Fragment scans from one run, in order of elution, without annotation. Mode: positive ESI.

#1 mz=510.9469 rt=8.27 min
115.111 [557]
117.089 [476]
173.153 [1000]
175.134 [234]
214.154 [214]
231.195 [250]
233.173 [557]
241.196 [222]
269.721 [218]
272.196 [222]
289.238 [218]
291.211 [423]
327.762 [206]
508.704 [214]

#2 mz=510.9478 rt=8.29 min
115.111 [561]
117.091 [356]
173.152 [1000]
175.132 [252]
214.156 [217]
231.195 [561]
233.175 [322]
243.175 [261]
269.720 [302]
289.234 [191]
298.741 [193]
347.278 [187]
385.809 [170]
405.321 [298]

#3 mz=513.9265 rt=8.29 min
115.111 [431]
173.153 [1000]
174.157 [236]
185.132 [401]
214.154 [462]
231.195 [406]
233.173 [274]
241.197 [236]
243.175 [278]
269.718 [245]
272.198 [306]
510.892 [389]
511.394 [368]
511.892 [233]

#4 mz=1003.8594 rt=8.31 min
115.112 [273]
117.090 [175]
159.135 [77]
173.153 [1000]
174.153 [118]
175.131 [168]
231.194 [543]
232.198 [207]
249.206 [111]
289.237 [330]
290.239 [164]
347.280 [114]
365.290 [95]
405.321 [125]

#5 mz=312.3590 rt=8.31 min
105.031 [333]
115.962 [162]
121.096 [171]
127.080 [188]
149.059 [1000]
175.953 [171]
237.161 [205]

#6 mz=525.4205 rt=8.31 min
115.111 [120]
173.154 [236]
174.156 [115]
214.155 [153]
272.194 [122]
272.699 [114]
301.218 [178]
513.872 [545]
514.374 [382]
514.877 [175]
521.881 [238]
522.385 [1000]
522.886 [676]
523.388 [187]

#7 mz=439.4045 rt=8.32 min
119.086 [861]
121.062 [558]
122.105 [628]
133.100 [535]
135.079 [1000]
149.133 [558]
157.102 [535]
163.112 [674]
190.171 [558]
192.149 [535]
196.121 [558]
206.156 [628]
301.212 [605]
313.260 [605]

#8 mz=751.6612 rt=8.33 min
115.078 [115]
115.111 [520]
117.089 [233]
173.153 [1000]
175.130 [157]
231.196 [216]
232.197 [126]
233.173 [320]
311.215 [138]
337.105 [180]
385.800 [132]
679.455 [118]
743.056 [255]
743.562 [281]

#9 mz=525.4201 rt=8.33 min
115.111 [152]
173.155 [234]
174.156 [69]
214.154 [142]
231.192 [60]
243.177 [110]
513.366 [128]
513.872 [323]
514.372 [450]
514.873 [123]
521.882 [169]
522.384 [1000]
522.888 [501]
523.388 [167]

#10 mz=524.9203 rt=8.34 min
115.112 [144]
173.153 [321]
214.155 [169]
243.175 [147]
272.198 [139]
272.698 [77]
301.215 [105]
513.369 [399]
513.872 [453]
514.373 [149]
521.882 [964]
522.385 [1000]
522.886 [366]
523.390 [119]

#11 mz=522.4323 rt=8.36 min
115.110 [464]
117.090 [312]
173.153 [1000]
175.134 [210]
185.133 [302]
214.154 [307]
231.195 [425]
233.175 [207]
243.177 [216]
272.199 [118]
289.237 [176]
290.240 [84]
347.274 [86]
429.287 [103]

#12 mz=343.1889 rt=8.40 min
97.987 [40]
105.033 [247]
106.035 [44]
141.117 [38]
163.075 [1000]
164.079 [127]
175.110 [36]
206.045 [49]
207.133 [42]
216.921 [36]
222.043 [38]
259.056 [36]
275.194 [36]
286.956 [38]

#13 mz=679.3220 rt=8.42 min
105.034 [29]
132.912 [24]
256.260 [25]
283.159 [25]
283.259 [29]
301.220 [25]
337.104 [372]
338.107 [118]
365.136 [1000]
366.139 [217]
367.142 [26]
513.194 [26]
604.911 [25]
658.518 [25]

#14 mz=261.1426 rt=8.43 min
105.072 [590]
139.073 [1000]
202.128 [487]
209.158 [487]
227.126 [539]
227.162 [487]
259.081 [616]

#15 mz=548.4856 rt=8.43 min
115.111 [254]
117.094 [163]
173.155 [307]
174.157 [167]
269.719 [239]
272.199 [186]
277.214 [155]
295.227 [186]
337.104 [280]
539.912 [1000]
540.415 [629]
540.910 [299]
542.393 [568]
542.891 [299]

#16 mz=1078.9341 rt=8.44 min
116.121 [808]
172.121 [808]
173.153 [808]
227.147 [731]
231.195 [769]
247.088 [885]
277.100 [923]
396.017 [846]
398.319 [731]
462.359 [962]
679.472 [769]
1060.404 [808]
1062.790 [538]
1075.699 [1000]

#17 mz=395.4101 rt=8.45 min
105.069 [340]
117.069 [187]
133.101 [480]
145.101 [1000]
147.116 [363]
157.102 [181]
159.119 [576]
161.132 [172]
173.133 [256]
241.196 [290]
247.243 [176]
275.269 [387]
287.272 [217]
289.290 [260]

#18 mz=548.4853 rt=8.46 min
115.111 [352]
173.152 [337]
231.194 [258]
233.174 [243]
243.173 [160]
269.720 [358]
298.738 [192]
301.221 [175]
539.914 [1000]
540.414 [625]
540.911 [290]
542.393 [354]
542.894 [179]
543.393 [198]

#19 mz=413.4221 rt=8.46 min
105.071 [156]
129.068 [206]
131.085 [141]
145.101 [171]
157.101 [177]
159.115 [287]
161.132 [126]
173.135 [138]
191.144 [156]
213.163 [126]
395.366 [1000]
396.369 [365]
397.373 [138]
411.367 [332]

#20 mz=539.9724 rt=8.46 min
115.111 [672]
173.155 [1000]
175.134 [360]
231.196 [323]
232.195 [228]
233.174 [302]
234.170 [206]
243.176 [217]
269.718 [328]
291.210 [212]
298.736 [471]
299.748 [238]
301.218 [402]
538.424 [249]

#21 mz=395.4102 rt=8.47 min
105.070 [285]
111.117 [222]
131.084 [343]
133.101 [680]
145.100 [1000]
157.100 [243]
159.117 [965]
161.131 [293]
173.133 [326]
213.166 [257]
241.192 [228]
255.211 [309]
275.274 [300]
329.316 [204]

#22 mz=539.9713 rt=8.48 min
115.111 [1000]
117.090 [222]
173.153 [928]
175.131 [259]
185.132 [203]
214.156 [294]
231.194 [572]
232.187 [176]
233.174 [278]
269.721 [342]
289.237 [267]
298.740 [329]
299.237 [182]
327.761 [291]

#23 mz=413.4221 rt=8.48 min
133.102 [223]
134.107 [218]
145.102 [198]
149.134 [208]
159.115 [441]
161.133 [198]
173.131 [193]
187.150 [218]
191.143 [252]
199.149 [178]
213.163 [178]
395.367 [1000]
396.369 [471]
411.360 [302]

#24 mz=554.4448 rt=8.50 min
115.111 [100]
173.154 [205]
214.155 [136]
231.194 [93]
243.176 [134]
272.699 [120]
301.215 [83]
542.394 [181]
542.892 [356]
543.392 [192]
550.903 [726]
551.406 [1000]
551.906 [672]
552.409 [290]

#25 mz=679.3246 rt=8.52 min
117.091 [39]
184.019 [44]
236.146 [37]
243.100 [35]
285.278 [44]
301.925 [41]
330.238 [38]
337.103 [548]
338.107 [124]
339.105 [37]
365.134 [1000]
366.140 [258]
367.145 [49]
677.646 [37]

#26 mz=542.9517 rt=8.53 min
115.112 [431]
117.090 [256]
173.153 [1000]
175.133 [255]
214.156 [429]
231.195 [520]
233.175 [273]
243.175 [324]
269.719 [310]
272.197 [292]
289.238 [240]
301.217 [287]
539.914 [594]
540.415 [753]

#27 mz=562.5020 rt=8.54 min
173.153 [538]
174.165 [212]
251.158 [250]
272.201 [220]
327.753 [303]
365.136 [212]
550.384 [333]
554.430 [1000]
554.941 [296]
558.892 [447]
559.377 [766]
559.863 [371]
560.368 [227]
560.850 [379]

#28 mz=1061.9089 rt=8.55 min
115.112 [198]
159.141 [167]
173.152 [1000]
174.157 [270]
175.133 [202]
182.093 [155]
231.195 [428]
232.194 [143]
233.174 [151]
289.237 [242]
291.218 [163]
337.105 [131]
347.277 [226]
755.554 [111]

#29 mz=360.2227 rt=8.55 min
105.034 [379]
105.094 [24]
106.037 [51]
126.986 [33]
155.066 [27]
163.075 [1000]
164.079 [144]
165.080 [31]
239.137 [24]
279.861 [29]
309.202 [26]
343.181 [33]

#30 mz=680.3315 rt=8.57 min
99.067 [22]
241.192 [24]
269.720 [20]
270.697 [20]
337.104 [442]
338.106 [63]
339.106 [49]
344.896 [21]
365.135 [1000]
366.138 [336]
367.146 [65]
677.608 [20]

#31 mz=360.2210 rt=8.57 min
91.055 [28]
105.033 [459]
106.037 [53]
163.075 [1000]
163.118 [27]
164.079 [118]
165.082 [31]
192.952 [25]
273.110 [25]
298.034 [34]
309.202 [25]
325.192 [24]

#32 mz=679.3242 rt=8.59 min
284.269 [26]
337.105 [473]
338.107 [199]
339.108 [29]
339.211 [21]
365.136 [1000]
366.141 [185]
367.141 [56]
663.451 [21]
677.469 [22]

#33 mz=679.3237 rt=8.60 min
337.104 [413]
338.108 [131]
365.136 [1000]
366.139 [276]
367.139 [26]

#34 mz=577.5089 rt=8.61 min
115.112 [341]
233.176 [225]
241.201 [256]
261.114 [271]
267.160 [233]
298.736 [295]
337.104 [1000]
338.107 [388]
365.129 [302]
568.929 [915]
569.440 [333]
569.948 [418]
571.410 [450]
571.909 [287]

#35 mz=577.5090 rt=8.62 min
115.110 [210]
117.088 [287]
173.153 [251]
261.109 [200]
269.719 [292]
277.206 [169]
298.744 [210]
337.107 [646]
338.106 [210]
349.257 [231]
568.929 [1000]
569.434 [585]
569.933 [226]
570.437 [190]

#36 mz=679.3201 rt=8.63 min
166.128 [28]
223.128 [22]
269.729 [22]
272.207 [23]
283.259 [38]
337.104 [442]
338.108 [154]
339.113 [27]
365.135 [1000]
366.138 [268]
367.142 [48]
405.321 [25]
532.413 [24]
677.599 [32]

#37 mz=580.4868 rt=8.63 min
115.114 [150]
214.154 [150]
231.196 [182]
233.170 [192]
568.937 [469]
569.433 [360]
569.935 [402]
571.408 [283]
571.908 [514]
572.920 [136]
577.441 [797]
577.946 [1000]
578.448 [542]
578.950 [168]

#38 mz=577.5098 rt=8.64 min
115.111 [303]
117.091 [187]
173.152 [187]
231.197 [183]
233.173 [138]
269.713 [145]
327.761 [156]
337.102 [419]
405.328 [142]
568.935 [1000]
569.434 [750]
569.939 [209]
571.412 [470]
571.911 [151]

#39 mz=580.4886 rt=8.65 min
173.153 [244]
174.158 [123]
231.196 [146]
243.177 [107]
269.720 [132]
568.931 [260]
569.434 [378]
569.939 [221]
571.411 [280]
571.909 [228]
577.446 [661]
577.947 [1000]
578.450 [353]
578.953 [126]

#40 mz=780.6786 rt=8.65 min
115.110 [866]
117.090 [402]
173.153 [683]
175.132 [354]
191.128 [293]
231.197 [634]
233.177 [427]
255.228 [378]
313.183 [317]
325.202 [317]
365.140 [1000]
388.272 [305]
772.551 [317]
773.089 [305]

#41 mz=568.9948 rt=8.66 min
115.113 [140]
117.090 [156]
173.155 [1000]
175.131 [130]
185.134 [143]
231.194 [320]
233.173 [204]
243.173 [209]
269.721 [526]
270.218 [222]
272.195 [209]
289.240 [325]
298.740 [341]
327.761 [180]

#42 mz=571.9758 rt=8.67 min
115.111 [485]
117.091 [234]
173.153 [1000]
175.132 [380]
231.193 [653]
233.173 [343]
243.173 [403]
272.202 [297]
289.237 [248]
337.102 [373]
568.932 [693]
569.435 [729]
569.939 [564]
570.447 [254]

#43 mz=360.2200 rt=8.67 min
105.033 [438]
106.037 [45]
120.081 [29]
147.067 [25]
158.009 [29]
158.968 [34]
163.029 [28]
163.075 [1000]
164.079 [177]
165.078 [51]
211.130 [31]
279.099 [28]
280.163 [31]
315.188 [30]

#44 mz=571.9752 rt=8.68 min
115.112 [357]
117.090 [270]
173.153 [736]
174.157 [171]
214.155 [257]
231.195 [435]
233.173 [288]
243.175 [399]
269.720 [327]
298.744 [251]
301.220 [178]
568.932 [698]
569.436 [1000]
569.936 [375]

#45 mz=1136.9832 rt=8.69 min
117.092 [423]
118.098 [423]
173.156 [750]
193.948 [481]
231.193 [1000]
233.177 [423]
347.292 [827]
405.327 [442]
541.388 [308]
655.517 [385]
657.030 [385]
809.626 [385]
952.721 [365]
1122.165 [404]

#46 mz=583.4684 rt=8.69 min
115.112 [87]
173.154 [95]
214.154 [73]
231.197 [42]
243.174 [86]
272.197 [69]
571.411 [120]
571.914 [135]
572.414 [101]
579.927 [580]
580.428 [1000]
580.929 [596]
581.431 [219]
581.926 [103]

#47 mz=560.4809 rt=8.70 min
108.087 [96]
115.075 [140]
115.111 [465]
117.090 [463]
173.154 [1000]
175.132 [500]
203.167 [99]
231.194 [475]
233.175 [679]
234.179 [110]
262.193 [142]
291.215 [309]
349.258 [138]
465.338 [128]

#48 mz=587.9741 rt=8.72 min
173.154 [1000]
295.225 [417]
337.104 [428]
342.260 [393]
365.135 [726]
579.400 [500]
579.898 [750]
580.752 [666]
582.949 [797]
584.793 [405]
584.915 [405]
585.407 [500]
586.106 [488]
586.435 [762]

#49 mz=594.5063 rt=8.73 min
173.155 [113]
174.141 [88]
214.157 [95]
231.194 [123]
569.439 [201]
583.452 [180]
590.417 [92]
590.883 [215]
591.393 [190]
591.461 [690]
591.961 [1000]
592.111 [92]
592.469 [539]
592.963 [211]

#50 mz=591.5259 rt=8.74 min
231.200 [215]
335.229 [271]
365.138 [390]
571.914 [271]
579.886 [373]
580.410 [220]
582.955 [350]
583.452 [452]
587.916 [588]
588.409 [1000]
588.914 [638]
589.411 [576]
589.462 [396]
589.875 [266]

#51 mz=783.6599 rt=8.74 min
115.111 [92]
117.089 [112]
173.152 [138]
231.192 [61]
233.172 [60]
289.236 [32]
365.133 [41]
582.398 [32]
772.083 [43]
772.582 [67]
780.593 [526]
781.097 [1000]
781.598 [430]
782.095 [200]

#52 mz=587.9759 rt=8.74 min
117.088 [475]
155.110 [538]
173.113 [638]
231.199 [562]
247.044 [512]
249.068 [538]
293.214 [600]
411.375 [438]
571.523 [462]
579.397 [912]
579.906 [612]
580.402 [462]
582.955 [688]
584.410 [1000]

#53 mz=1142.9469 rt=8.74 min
115.110 [248]
151.106 [307]
173.148 [257]
239.140 [228]
373.820 [218]
427.203 [208]
582.411 [248]
582.910 [218]
1122.822 [198]
1137.869 [792]
1138.365 [208]
1138.872 [1000]
1139.865 [356]
1140.866 [346]

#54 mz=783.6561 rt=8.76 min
115.111 [101]
117.091 [88]
173.153 [186]
175.133 [29]
214.151 [34]
231.196 [80]
233.177 [70]
327.763 [28]
772.071 [42]
772.585 [38]
780.592 [751]
781.094 [1000]
781.593 [479]
782.093 [216]

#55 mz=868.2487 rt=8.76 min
97.062 [267]
115.112 [426]
117.090 [545]
173.154 [1000]
214.156 [277]
234.176 [406]
269.719 [267]
272.203 [356]
291.216 [366]
347.279 [267]
365.134 [475]
582.893 [277]
801.621 [297]
859.646 [347]

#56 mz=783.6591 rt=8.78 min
115.111 [90]
117.089 [84]
173.153 [92]
175.132 [25]
231.195 [61]
233.175 [36]
298.736 [32]
337.103 [29]
772.088 [43]
772.583 [36]
780.593 [999]
781.094 [1000]
781.597 [540]
782.094 [280]

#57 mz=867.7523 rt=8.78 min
115.110 [1000]
117.091 [496]
173.153 [880]
174.156 [376]
175.134 [427]
185.131 [222]
231.192 [410]
233.178 [693]
321.181 [222]
349.270 [231]
482.362 [222]
785.552 [231]
820.117 [239]
865.590 [256]

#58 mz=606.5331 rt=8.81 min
234.179 [228]
262.109 [263]
295.170 [246]
337.112 [290]
357.270 [403]
365.136 [895]
366.137 [482]
485.334 [263]
596.699 [290]
597.951 [412]
598.454 [1000]
598.962 [421]
600.435 [316]
604.140 [254]

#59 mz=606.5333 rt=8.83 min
115.113 [232]
117.092 [244]
173.152 [336]
231.194 [352]
233.170 [200]
270.726 [208]
298.739 [188]
299.237 [200]
365.133 [572]
366.139 [476]
597.957 [1000]
598.450 [788]
598.959 [544]
600.432 [492]

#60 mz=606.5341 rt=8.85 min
115.113 [267]
117.091 [271]
173.153 [718]
231.193 [180]
233.173 [203]
298.740 [178]
327.756 [170]
365.133 [178]
366.140 [181]
597.954 [1000]
598.458 [650]
598.961 [322]
600.431 [484]
600.933 [172]

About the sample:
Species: Homo sapiens
Instrument: maXis
Material: skin swab
Data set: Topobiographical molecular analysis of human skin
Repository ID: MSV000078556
